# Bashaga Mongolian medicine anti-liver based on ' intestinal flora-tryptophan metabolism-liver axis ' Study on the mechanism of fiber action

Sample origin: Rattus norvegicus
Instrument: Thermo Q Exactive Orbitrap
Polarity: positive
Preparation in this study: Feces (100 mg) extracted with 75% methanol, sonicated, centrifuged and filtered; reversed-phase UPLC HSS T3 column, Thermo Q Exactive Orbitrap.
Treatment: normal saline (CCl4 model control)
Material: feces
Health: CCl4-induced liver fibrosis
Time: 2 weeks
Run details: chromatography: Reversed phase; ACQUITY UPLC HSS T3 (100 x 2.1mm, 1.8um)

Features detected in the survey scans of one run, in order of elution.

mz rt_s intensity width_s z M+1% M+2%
387.358 274 1.6e6 9 - - -
480.315 274 1.4e6 11 1 31 -
271.115 274 5.8e5 11 - - -
114.092 276 1.5e6 98 - - -
285.665 276 1.2e6 9 2 31 -
361.285 276 9.7e5 9 - - -
284.645 276 6.9e5 9 2 24 -
473.327 276 6.8e5 22 - - -
293.651 276 6.3e5 9 - - -
379.296 276 6.2e5 11 1 28 -
285.646 276 5.1e5 7 - - -
337.252 276 3.5e5 9 - - -
363.217 276 3.3e5 11 - - -
264.132 276 3.3e5 9 - - -
550.246 276 2.6e5 9 - - -
265.180 276 1.3e5 22 - - -
431.279 276 1.3e5 15 - - -
123.049 276 1.1e5 52 - - -
441.373 278 4.5e5 13 1 32 -
258.243 278 4.2e5 11 - - -
630.333 278 2.4e5 13 - - -
635.288 278 2.2e5 9 - - -
357.170 278 1.8e5 11 - - -
591.220 278 1.8e5 11 - - -
349.238 278 1.7e5 44 - - -
409.310 278 1.4e5 55 - - -
545.346 278 9.2e4 28 - - -
110.522 280 1.8e6 33 - - -
109.023 280 1.4e6 22 - - -
163.039 280 5.9e5 11 - - -
199.976 280 5.4e5 33 - - -
130.967 280 4.6e5 41 - - -
111.969 280 3.7e5 39 - - -
131.974 280 3.0e5 61 - - -
427.357 280 2.8e5 20 - - -
331.227 280 1.5e5 13 - - -
114.965 280 1.4e5 41 - - -
170.981 280 1.2e5 22 - - -
148.977 280 1.1e5 30 - - -
200.973 280 1.1e5 61 - - -
114.967 280 1.1e5 24 - - -
389.196 282 5.9e5 9 - - -
363.253 282 5.1e5 15 - - -
256.264 282 4.0e5 9 - - -
333.243 282 3.9e5 9 - - -
314.305 282 3.7e5 7 - - -
112.520 282 2.4e5 33 - - -
345.243 282 2.4e5 15 - - -
439.254 282 2.1e5 11 - - -
251.201 282 1.9e5 11 - - -
544.369 282 1.6e5 11 - - -
460.327 282 1.4e5 11 - - -
154.997 282 1.3e5 22 - - -
288.290 285 8.8e5 15 1 17 -
456.281 285 6.7e5 13 - - -
251.164 285 2.8e5 9 - - -
461.236 285 2.5e5 13 - - -
385.343 285 2.4e5 9 - - -
269.211 285 1.6e5 9 - - -
127.051 285 9.4e4 142 - - -
165.091 287 1.1e6 9 - - -
455.316 287 4.7e5 11 - - -
378.312 287 4.6e5 9 - - -
130.065 287 2.2e5 9 - - -
474.330 287 2.1e5 26 - - -
387.253 289 8.9e5 13 1 24 -
459.348 289 6.2e5 11 1 26 -
405.264 289 5.6e5 9 - - -
261.149 289 5.1e5 9 - - -
354.191 289 4.6e5 11 - - -
469.332 289 3.2e5 15 - - -
118.123 289 2.3e5 52 - - -
304.284 289 1.8e5 7 - - -
500.323 289 1.6e5 26 - - -
451.321 289 1.4e5 30 - - -
512.271 289 1.3e5 13 - - -
261.222 289 1.3e5 15 - - -
102.128 289 1.1e5 33 - - -
248.150 289 9.4e4 20 - - -
316.285 291 8.1e5 11 1 20 -
423.275 291 6.8e5 9 - - -
464.320 291 6.6e5 13 - - -
255.134 291 4.2e5 9 - - -
299.092 291 2.8e5 11 - - -
502.297 291 2.7e5 9 1 45 -
487.342 291 2.6e5 15 - - -
480.352 291 2.4e5 11 - - -
205.123 291 1.6e5 20 - - -
147.081 291 1.0e5 11 - - -
439.321 293 1.6e6 13 1 35 -
421.310 293 4.1e5 15 1 29 -
323.258 293 3.4e5 17 - - -
223.097 293 2.7e5 9 - - -
419.171 293 2.7e5 9 - - -
382.222 293 2.5e5 11 - - -
405.312 293 2.0e5 11 - - -
381.262 293 2.0e5 13 - - -
228.269 296 1.6e6 11 1 16 -
445.305 296 1.3e6 9 1 32 -
228.196 296 1.2e6 11 - - -
295.227 296 1.0e6 15 1 24 -
353.230 296 1.0e6 15 1 17 -
413.374 296 9.9e5 9 - - -
313.237 296 9.0e5 13 1 20 -
309.279 296 8.3e5 9 - - -
475.343 296 8.2e5 9 1 32 -
593.333 296 4.8e5 11 - - -
150.027 296 4.7e5 15 - - -
232.133 296 4.4e5 11 - - -
382.332 296 3.7e5 9 - - -
250.178 296 3.3e5 11 - - -
231.138 296 2.6e5 11 - - -
367.282 296 2.4e5 9 - - -
121.029 296 2.1e5 15 - - -
393.315 296 2.0e5 20 - - -
122.060 296 2.0e5 207 - - -
526.286 296 1.5e5 17 - - -
130.164 296 1.4e5 28 - - -
201.235 296 1.4e5 37 - - -
336.238 296 1.3e5 39 - - -
384.238 296 1.3e5 28 - - -
879.341 296 1.2e5 9 - - -
291.268 296 1.0e5 9 - - -
429.337 296 1.0e5 33 - - -
422.275 296 1.0e5 33 - - -
172.153 296 9.6e4 33 - - -
217.159 296 9.5e4 31 - - -
154.997 296 9.3e4 26 - - -
256.300 298 1.9e6 9 - - -
425.342 298 1.5e6 18 1 29 -
473.363 298 1.2e6 9 1 36 -
443.352 298 1.1e6 18 1 29 -
423.362 298 9.7e5 11 - - -
407.331 298 4.1e5 13 1 40 -
483.316 298 3.3e5 13 - - -
513.356 298 3.3e5 13 - - -
193.159 298 2.5e5 15 - - -
207.175 298 2.0e5 11 - - -
405.352 298 1.7e5 17 - - -
211.169 298 1.6e5 13 - - -
409.257 298 1.5e5 22 - - -
461.363 298 1.5e5 9 - - -
441.300 298 1.5e5 39 - - -
600.286 298 1.4e5 9 - - -
127.039 298 1.2e5 63 - - -
385.237 298 1.2e5 11 - - -
191.143 298 9.9e4 33 - - -
485.326 300 5.3e5 11 - - -
433.332 300 4.0e5 11 - - -
383.241 300 3.9e5 7 - - -
381.312 300 3.4e5 11 - - -
421.347 300 3.3e5 11 1 31 -
629.402 300 2.4e5 9 - - -
440.361 300 2.2e5 13 - - -
237.185 300 2.0e5 13 - - -
489.358 300 1.7e5 22 - - -
239.164 300 1.2e5 44 - - -
467.316 300 1.2e5 22 - - -
113.071 300 9.6e4 28 - - -
259.206 300 9.4e4 13 - - -
280.264 302 2.0e6 15 1 18 -
298.274 302 1.7e6 15 1 18 -
363.301 302 8.1e5 11 - - -
277.216 302 6.0e5 20 1 21 -
688.375 302 4.4e5 17 1 34 -
693.330 302 3.3e5 11 1 30 -
417.209 302 2.1e5 13 - - -
286.274 302 1.3e5 11 - - -
235.133 302 1.0e5 28 - - -
412.254 304 1.8e6 9 - - -
295.191 304 5.6e5 9 - - -
272.259 304 4.9e5 9 - - -
412.291 304 2.9e5 13 - - -
132.035 304 1.9e5 50 - - -
403.284 304 1.4e5 17 - - -
417.246 304 1.2e5 11 - - -
130.154 304 1.1e5 44 - - -
307.227 304 1.1e5 20 - - -
310.274 306 5.2e5 9 - - -
404.327 306 3.0e5 9 - - -
195.102 306 2.6e5 9 - - -
130.534 306 2.3e5 15 - - -
203.971 306 1.9e5 35 - - -
307.175 306 1.6e5 11 - - -
130.522 306 1.2e5 18 - - -
100.012 306 1.1e5 20 - - -
367.332 309 1.8e6 9 1 25 -
473.363 309 1.8e6 9 1 29 -
437.341 309 1.1e6 11 1 35 -
324.202 309 1.1e6 13 1 15 -
223.133 309 9.1e5 9 - - -
407.279 309 6.9e5 11 1 26 -
329.157 309 4.7e5 13 - - -
653.257 309 4.5e5 15 - - -
148.133 309 1.9e5 24 - - -
174.957 309 9.7e4 26 - - -
423.362 311 1.0e6 13 1 33 -
277.180 311 4.7e5 15 - - -
598.337 311 3.8e5 7 - - -
577.240 311 2.6e5 13 - - -
397.310 311 2.2e5 17 - - -
462.304 311 1.9e5 9 - - -
602.411 311 1.9e5 13 - - -
451.319 311 1.6e5 17 - - -
351.253 311 1.2e5 17 - - -
514.322 313 1.4e6 11 1 25 -
519.278 313 5.1e5 13 1 33 -
286.310 313 4.8e5 9 - - -
497.296 313 2.1e5 11 - - -
213.983 313 2.0e5 133 - - -
137.988 313 1.7e5 54 - - -
167.013 315 1.3e6 65 - - -
426.233 315 1.2e6 9 - - -
221.117 315 1.1e6 7 - - -
357.260 315 1.1e6 13 - - -
412.233 315 9.9e5 17 1 26 -
355.191 315 9.0e5 7 - - -
623.246 315 8.3e5 7 - - -
258.279 315 8.2e5 7 - - -
207.138 315 7.4e5 11 - - -
195.138 315 5.3e5 11 - - -
297.243 315 4.4e5 9 - - -
201.164 315 4.1e5 11 - - -
233.154 315 3.9e5 11 - - -
475.341 315 3.5e5 9 - - -
445.295 315 3.1e5 11 - - -
513.356 315 3.1e5 11 - - -
203.107 315 3.1e5 9 - - -
584.328 315 3.0e5 17 - - -
307.263 315 2.9e5 9 - - -
362.327 315 2.8e5 9 - - -
427.321 315 2.7e5 46 1 28 -
151.075 315 2.5e5 9 - - -
301.216 315 2.4e5 20 - - -
187.148 315 2.4e5 22 - - -
154.005 315 2.3e5 26 - - -
487.304 315 2.3e5 11 - - -
501.321 315 2.2e5 9 - - -
209.060 315 2.2e5 9 - - -
151.035 315 2.2e5 59 - - -
570.312 315 2.2e5 11 - - -
533.345 315 2.0e5 20 - - -
529.350 315 2.0e5 13 - - -
185.133 315 1.9e5 7 - - -
531.366 315 1.9e5 35 - - -
499.340 315 1.9e5 13 - - -
531.330 315 1.8e5 11 - - -
217.195 315 1.8e5 15 - - -
222.113 315 1.7e5 9 - - -
417.336 315 1.7e5 15 - - -
429.261 315 1.6e5 13 - - -
205.159 315 1.6e5 44 - - -
469.294 315 1.5e5 11 - - -
208.040 315 1.5e5 59 - - -
111.081 315 1.4e5 20 - - -
457.296 315 1.3e5 48 - - -
427.285 315 1.2e5 24 - - -
177.128 315 1.2e5 22 - - -
618.335 315 1.2e5 17 - - -
287.201 315 1.2e5 17 - - -
273.221 315 1.2e5 17 - - -
185.023 315 1.1e5 17 - - -
255.211 315 1.1e5 37 - - -
175.112 315 1.1e5 9 - - -
251.164 315 9.8e4 9 - - -
275.201 317 1.6e6 9 1 18 -
263.237 317 1.5e6 11 - - -
299.258 317 1.1e6 7 - - -
175.148 317 9.9e5 9 - - -
135.117 317 9.8e5 9 - - -
247.169 317 9.0e5 9 - - -
243.211 317 7.9e5 9 - - -
321.258 317 7.7e5 9 - - -
487.238 317 7.6e5 9 - - -
189.164 317 7.6e5 9 - - -
488.245 317 6.9e5 9 - - -
412.246 317 5.7e5 15 1 18 -
125.987 317 5.6e5 89 - - -
875.476 317 5.5e5 11 - - -
215.180 317 5.2e5 11 - - -
289.216 317 5.1e5 9 - - -
147.117 317 5.1e5 13 - - -
133.101 317 5.1e5 11 - - -
149.133 317 5.0e5 11 - - -
203.180 317 4.6e5 9 - - -
261.185 317 4.1e5 9 - - -
181.122 317 4.0e5 11 - - -
119.086 317 4.0e5 9 - - -
229.195 317 3.9e5 9 - - -
163.148 317 3.5e5 15 - - -
121.102 317 3.3e5 11 - - -
203.143 317 3.1e5 9 - - -
159.117 317 2.8e5 15 - - -
257.226 317 2.7e5 13 - - -
193.122 317 2.3e5 15 - - -
589.283 317 2.2e5 15 - - -
131.086 317 2.2e5 35 - - -
464.358 317 2.2e5 9 - - -
547.362 317 2.2e5 20 - - -
151.112 317 2.1e5 11 - - -
105.070 317 2.1e5 15 - - -
499.304 317 1.8e5 15 - - -
547.324 317 1.7e5 9 - - -
442.340 317 1.6e5 17 - - -
333.242 317 1.5e5 15 - - -
315.232 317 1.4e5 11 - - -
112.979 317 1.1e5 65 - - -
158.154 320 7.2e5 15 - - -
223.169 320 2.8e5 15 - - -
179.107 320 1.4e5 39 - - -
299.237 322 4.0e5 17 - - -
505.315 322 2.0e5 13 - - -
440.264 322 1.6e5 11 - - -
387.289 322 1.5e5 13 - - -
351.215 322 1.3e5 13 - - -
305.247 322 1.3e5 24 - - -
214.253 322 1.2e5 13 - - -
407.328 324 1.1e6 9 - - -
455.316 324 6.7e5 13 1 26 -
464.320 324 6.1e5 6 - - -
658.328 324 4.7e5 9 1 38 -
421.346 324 4.5e5 15 1 36 -
177.164 324 4.0e5 11 - - -
446.310 324 3.7e5 6 - - -
635.314 324 3.0e5 6 - - -
663.283 324 2.9e5 13 - - -
445.331 324 2.4e5 20 - - -
367.246 324 2.3e5 17 - - -
429.300 324 2.1e5 26 - - -
309.242 324 2.0e5 9 - - -
399.326 324 1.9e5 44 - - -
503.336 324 1.4e5 20 - - -
545.323 324 1.2e5 26 - - -
225.149 326 1.2e6 9 - - -
651.284 326 8.4e5 9 1 45 48
328.285 326 7.2e5 11 - - -
443.352 326 6.3e5 9 - - -
923.500 326 5.0e5 9 1 56 -
435.326 326 3.9e5 17 - - -
305.186 326 3.8e5 9 - - -
751.372 326 3.3e5 17 - - -
473.327 328 1.1e6 11 1 29 -
441.374 328 4.9e5 13 - - -
599.395 328 3.9e5 7 - - -
746.416 328 3.8e5 15 1 37 -
249.185 328 2.9e5 11 - - -
281.211 328 1.9e5 7 - - -
100.014 328 1.3e5 11 - - -
283.149 328 1.3e5 92 - - -
457.368 330 1.9e6 13 1 36 -
330.300 330 1.7e6 9 1 17 -
558.385 330 1.6e6 13 1 26 -
427.173 330 1.2e6 9 - - -
167.070 330 9.5e5 9 - - -
252.123 330 5.1e5 9 - - -
193.086 330 3.8e5 13 - - -
211.097 330 3.4e5 7 - - -
112.967 330 2.8e5 311 - - -
563.340 330 2.4e5 15 - - -
113.035 330 2.4e5 166 - - -
424.365 330 2.2e5 13 - - -
186.222 330 2.1e5 17 - - -
541.358 330 1.9e5 11 - - -
286.274 333 1.8e6 15 1 21 -
109.516 333 1.1e5 20 - - -
450.405 335 1.3e6 9 - - -
448.325 335 1.2e6 13 1 36 -
421.306 335 1.2e6 11 1 33 -
277.180 335 8.9e5 9 - - -
466.336 335 8.5e5 11 1 30 -
107.086 335 8.3e5 11 - - -
501.321 335 7.1e5 9 - - -
475.252 335 6.9e5 9 - - -
136.084 335 5.6e5 11 - - -
132.081 335 4.5e5 13 - - -
256.146 335 3.7e5 9 - - -
262.144 335 3.6e5 7 - - -
425.274 335 2.2e5 13 - - -
263.164 335 1.9e5 11 - - -
466.364 335 1.6e5 15 - - -
473.363 335 1.3e5 11 - - -
326.196 335 9.7e4 76 - - -
123.056 335 9.4e4 33 - - -
226.123 337 1.4e6 9 - - -
351.337 337 6.4e5 7 - - -
487.342 337 3.6e5 15 - - -
335.220 337 3.5e5 20 - - -
172.170 337 3.3e5 11 - - -
469.331 337 3.0e5 15 - - -
399.213 337 2.5e5 11 - - -
333.206 337 1.7e5 11 - - -
284.331 339 1.3e6 15 1 23 -
156.121 339 7.8e5 70 1 11 -
396.311 339 4.1e5 15 - - -
470.332 339 3.3e5 11 - - -
128.089 339 1.1e5 55 - - -
337.235 341 1.4e6 9 - - -
315.253 341 1.1e6 9 - - -
389.269 341 7.6e5 9 - - -
261.222 341 4.9e5 9 - - -
